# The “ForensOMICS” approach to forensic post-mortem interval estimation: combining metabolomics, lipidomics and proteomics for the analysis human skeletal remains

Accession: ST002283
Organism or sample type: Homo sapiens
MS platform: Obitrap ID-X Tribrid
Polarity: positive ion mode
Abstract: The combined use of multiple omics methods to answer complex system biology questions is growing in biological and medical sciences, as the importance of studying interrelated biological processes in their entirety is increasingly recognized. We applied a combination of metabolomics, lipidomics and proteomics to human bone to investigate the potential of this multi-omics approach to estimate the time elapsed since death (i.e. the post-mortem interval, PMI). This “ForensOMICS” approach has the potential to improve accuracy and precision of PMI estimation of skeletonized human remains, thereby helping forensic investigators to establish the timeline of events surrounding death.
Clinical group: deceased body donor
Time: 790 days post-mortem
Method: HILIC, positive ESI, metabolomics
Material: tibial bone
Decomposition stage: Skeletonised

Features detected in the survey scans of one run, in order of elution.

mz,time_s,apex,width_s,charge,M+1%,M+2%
441.233,172,5.7e4,6,-,-,-
369.213,172,4.7e4,3,-,-,-
301.186,172,9.3e4,4,-,-,-
369.176,172,4.8e4,4,-,-,-
754.974,173,3.1e5,5,-,-,-
323.168,173,1.7e5,5,-,-,-
284.160,173,1.5e5,5,-,-,-
280.126,173,1.3e5,4,-,-,-
621.768,173,1.3e5,3,-,-,-
184.107,173,9.8e4,7,-,-,-
184.985,173,8.4e4,24,-,-,-
471.291,173,8.1e4,2,-,-,-
651.119,173,7.4e4,6,-,-,-
139.122,173,6.8e4,16,-,-,-
346.244,173,6.8e4,3,-,-,-
945.649,173,6.8e4,6,-,-,-
572.932,173,6.7e4,23,-,-,-
198.123,173,6.6e4,11,-,-,-
800.473,173,6.6e4,2,-,-,-
406.208,173,6.6e4,3,-,-,-
277.190,173,6.4e4,8,-,-,-
837.089,173,5.7e4,7,-,-,-
811.511,173,5.7e4,3,-,-,-
289.121,173,5.6e4,3,-,-,-
760.461,173,5.4e4,15,-,-,-
789.498,173,5.3e4,4,2,152,-
483.407,173,5.1e4,5,-,-,-
345.231,173,5.1e4,11,-,-,-
296.122,173,5.1e4,7,-,-,-
359.239,173,4.9e4,3,-,-,-
328.232,173,4.7e4,4,-,-,-
276.155,173,1.3e5,4,-,-,-
199.071,173,1.0e5,4,-,-,-
531.999,173,9.9e4,4,-,-,-
142.049,173,9.2e4,4,-,-,-
239.100,173,8.3e4,3,-,-,-
183.112,173,8.1e4,6,-,-,-
142.086,173,6.5e4,8,-,-,-
358.295,173,5.3e4,3,-,-,-
114.055,174,7.1e4,4,-,-,-
298.164,174,5.4e4,3,-,-,-
399.358,174,1.8e5,4,-,-,-
547.011,174,4.6e4,3,-,-,-
130.086,175,6.4e4,5,-,-,-
300.289,176,1.9e5,4,1,25,-
282.278,176,1.5e5,3,-,-,-
236.164,176,1.1e5,5,-,-,-
349.183,176,9.3e4,11,-,-,-
269.074,176,6.5e4,3,-,-,-
907.561,176,2.8e5,4,2,87,-
124.039,176,1.4e5,5,-,-,-
328.186,176,1.4e5,5,-,-,-
220.117,177,3.6e5,4,1,11,-
155.081,177,2.9e5,4,-,-,-
302.170,177,8.7e4,5,-,-,-
351.166,177,8.5e4,3,-,-,-
393.209,177,7.6e4,10,-,-,-
350.168,177,7.3e4,5,-,-,-
387.223,177,5.3e4,5,-,-,-
187.107,177,5.1e4,4,-,-,-
929.574,177,2.0e5,6,2,73,-
343.161,177,2.0e5,5,-,-,-
286.139,177,8.7e4,5,-,-,-
254.113,177,8.6e4,8,-,-,-
362.253,177,5.2e4,5,-,-,-
173.461,178,3.0e5,2,-,-,-
365.143,178,1.5e5,4,-,-,-
286.175,178,1.5e5,6,-,-,-
160.096,178,1.2e5,4,-,-,-
388.219,178,1.0e5,4,-,-,-
324.152,178,8.2e4,6,-,-,-
300.154,179,1.6e5,3,-,-,-
308.157,179,9.9e4,6,-,-,-
452.321,179,9.2e4,18,-,-,-
322.137,179,5.8e4,5,-,-,-
454.229,179,5.7e4,4,-,-,-
328.266,179,5.7e4,12,-,-,-
227.186,179,5.5e4,3,-,-,-
690.995,179,4.6e4,6,-,-,-
103.086,179,1.1e5,2,-,-,-
421.169,179,4.9e4,3,-,-,-
197.175,179,4.8e4,3,-,-,-
974.603,179,4.7e4,6,-,-,-
655.078,180,3.2e5,5,3,84,-
267.131,180,3.0e5,4,-,-,-
244.226,180,2.1e5,4,-,-,-
995.612,180,7.4e4,8,2,85,-
290.206,180,7.1e4,2,-,-,-
371.240,180,5.4e4,8,-,-,-
399.187,180,4.7e4,8,-,-,-
302.134,180,4.7e4,3,-,-,-
506.316,180,4.6e4,3,-,-,-
225.123,180,3.3e5,4,-,-,-
242.149,180,2.8e5,4,-,-,-
197.128,180,2.7e5,4,-,-,-
951.586,180,1.2e5,8,2,118,-
483.292,180,8.8e4,3,-,-,-
264.131,180,8.7e4,5,-,-,-
245.222,180,8.0e4,4,-,-,-
304.128,180,7.6e4,4,-,-,-
